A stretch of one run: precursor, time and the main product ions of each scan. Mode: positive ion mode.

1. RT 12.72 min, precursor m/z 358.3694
(116.066, 27) (128.111, 42) (130.085, 96) (145.166, 75) (147.089, 116)
(189.217, 98) (214.178, 21) (250.292, 47) (273.167, 11) (284.352, 35)
(314.359, 11) (326.295, 22) (349.178, 159) (358.365, 999)

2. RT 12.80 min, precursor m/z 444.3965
(115.084, 79) (149.100, 65) (187.014, 67) (189.226, 63) (193.919, 101)
(225.178, 66) (234.121, 68) (235.254, 100) (239.248, 59) (251.208, 134)
(278.235, 225) (296.326, 88) (301.086, 94) (309.312, 66) (312.377, 140)
(329.224, 61) (333.240, 76) (340.392, 281) (358.656, 173) (359.390, 115)
(363.255, 130) (366.380, 147) (370.321, 64) (371.321, 223) (378.211, 112)
(384.234, 148) (385.436, 129) (386.443, 500) (395.778, 84) (402.231, 64)
(408.794, 230) (409.489, 69) (410.406, 140) (425.495, 637) (426.515, 964)
(427.352, 999)

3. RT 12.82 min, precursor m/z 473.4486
(195.184, 35) (211.103, 37) (216.979, 20) (232.174, 43) (237.165, 34)
(302.205, 34) (306.223, 81) (307.269, 110) (311.289, 30) (315.232, 24)
(318.974, 76) (329.344, 38) (341.182, 55) (348.284, 33) (357.343, 108)
(361.267, 97) (372.441, 36) (375.172, 25) (390.957, 101) (396.442, 22)
(411.248, 60) (413.377, 96) (415.205, 146) (417.278, 999) (431.214, 60)
(437.345, 45) (439.226, 37) (441.225, 127) (442.439, 20) (450.073, 21)
(454.106, 44) (455.303, 94) (456.457, 209) (457.456, 37)

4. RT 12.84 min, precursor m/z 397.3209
(131.084, 158) (147.069, 47) (159.106, 43) (165.096, 58) (177.108, 47)
(185.073, 39) (199.128, 105) (201.180, 51) (225.243, 117) (235.222, 57)
(237.155, 100) (249.208, 48) (251.218, 123) (251.823, 42) (263.246, 127)
(265.174, 199) (271.138, 999) (277.205, 164) (279.299, 132) (281.270, 82)
(291.336, 112) (315.227, 80) (317.113, 39) (329.340, 40) (330.239, 57)
(331.341, 784) (335.224, 60) (336.389, 116) (337.305, 128) (339.287, 71)
(353.373, 50) (355.383, 107) (367.219, 39) (369.118, 97) (379.337, 307)
(388.398, 39)

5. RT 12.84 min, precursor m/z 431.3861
(123.027, 51) (137.085, 79) (139.149, 114) (167.102, 54) (179.034, 147)
(211.090, 176) (233.188, 143) (241.030, 76) (250.297, 52) (268.284, 48)
(271.133, 49) (274.050, 44) (277.173, 54) (281.244, 75) (293.228, 73)
(296.153, 99) (297.235, 105) (299.244, 115) (311.286, 283) (312.298, 244)
(317.329, 105) (318.905, 401) (320.973, 367) (322.256, 42) (326.277, 48)
(333.166, 98) (342.997, 306) (344.282, 59) (348.965, 165) (350.062, 44)
(367.222, 65) (370.980, 117) (374.018, 64) (389.255, 134) (413.397, 999)
(414.318, 113)

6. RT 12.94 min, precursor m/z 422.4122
(125.082, 79) (133.023, 60) (155.125, 136) (168.173, 39) (173.209, 152)
(195.094, 74) (211.073, 105) (239.095, 26) (242.200, 41) (243.245, 119)
(261.253, 141) (277.949, 97) (295.292, 86) (297.245, 74) (316.286, 97)
(322.346, 65) (324.277, 181) (337.354, 113) (340.684, 212) (341.803, 85)
(347.195, 141) (348.318, 87) (349.342, 72) (351.323, 50) (355.036, 203)
(359.271, 33) (362.259, 578) (364.028, 385) (365.129, 177) (366.422, 235)
(387.464, 173) (390.384, 91) (394.760, 447) (404.261, 999) (405.404, 955)
(413.353, 73)

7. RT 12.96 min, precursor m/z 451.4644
(97.056, 50) (115.026, 73) (134.086, 56) (196.179, 70) (223.226, 61)
(237.238, 60) (241.235, 140) (254.048, 95) (277.211, 101) (279.158, 108)
(280.185, 79) (291.166, 73) (293.302, 101) (294.137, 89) (326.240, 83)
(329.283, 139) (331.222, 112) (337.160, 75) (346.315, 54) (366.258, 107)
(367.095, 76) (368.281, 90) (369.039, 187) (377.383, 149) (383.194, 147)
(390.872, 81) (393.365, 473) (399.341, 134) (405.287, 51) (409.279, 58)
(418.310, 80) (419.320, 150) (431.482, 85) (433.489, 999) (434.473, 460)
(436.107, 62)

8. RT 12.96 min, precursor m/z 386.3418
(326.343, 7) (386.341, 999)

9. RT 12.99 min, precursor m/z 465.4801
(111.119, 59) (163.115, 70) (171.203, 309) (186.096, 89) (199.186, 160)
(209.042, 162) (248.188, 137) (262.098, 69) (267.158, 232) (271.265, 139)
(283.184, 103) (296.196, 258) (298.190, 136) (315.215, 151) (319.376, 213)
(323.297, 83) (336.186, 154) (349.428, 107) (353.275, 76) (363.363, 142)
(364.389, 73) (365.240, 141) (381.351, 89) (384.446, 111) (385.445, 179)
(386.962, 254) (391.711, 144) (405.369, 318) (407.468, 135) (409.325, 187)
(420.371, 249) (431.783, 63) (434.400, 94) (437.410, 128) (447.430, 999)
(448.384, 606)

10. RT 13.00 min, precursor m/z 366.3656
(81.103, 33) (98.120, 32) (101.089, 428) (102.142, 28) (127.082, 34)
(135.175, 48) (136.162, 43) (149.162, 47) (150.180, 45) (163.166, 31)
(164.173, 49) (168.144, 43) (169.194, 41) (182.209, 102) (183.127, 91)
(196.180, 103) (197.166, 105) (198.243, 27) (210.091, 84) (211.200, 119)
(212.266, 31) (225.286, 130) (226.201, 32) (239.245, 128) (248.288, 339)
(249.218, 72) (252.254, 61) (253.249, 73) (265.316, 55) (266.283, 264)
(267.328, 199) (280.347, 26) (282.312, 292) (283.310, 999) (284.326, 213)
(322.340, 24)

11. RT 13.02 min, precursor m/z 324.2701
(163.793, 5) (324.270, 999)

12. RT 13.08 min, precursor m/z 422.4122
(89.068, 110) (157.919, 279) (163.143, 58) (177.118, 106) (184.221, 463)
(199.856, 90) (239.219, 388) (251.927, 222) (288.280, 36) (292.334, 89)
(296.194, 276) (303.040, 64) (323.224, 251) (336.949, 111) (340.330, 329)
(341.402, 110) (362.385, 206) (363.077, 26) (380.386, 269) (387.322, 101)
(390.329, 523) (393.323, 315) (404.341, 842) (405.384, 999)

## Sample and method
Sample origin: Homo sapiens
MS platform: LTQ Orbitrap Velos
Study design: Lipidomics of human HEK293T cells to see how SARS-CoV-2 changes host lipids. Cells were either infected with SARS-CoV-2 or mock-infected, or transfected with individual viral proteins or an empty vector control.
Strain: HEK293T
Time: 48 h
Material: cells
Study: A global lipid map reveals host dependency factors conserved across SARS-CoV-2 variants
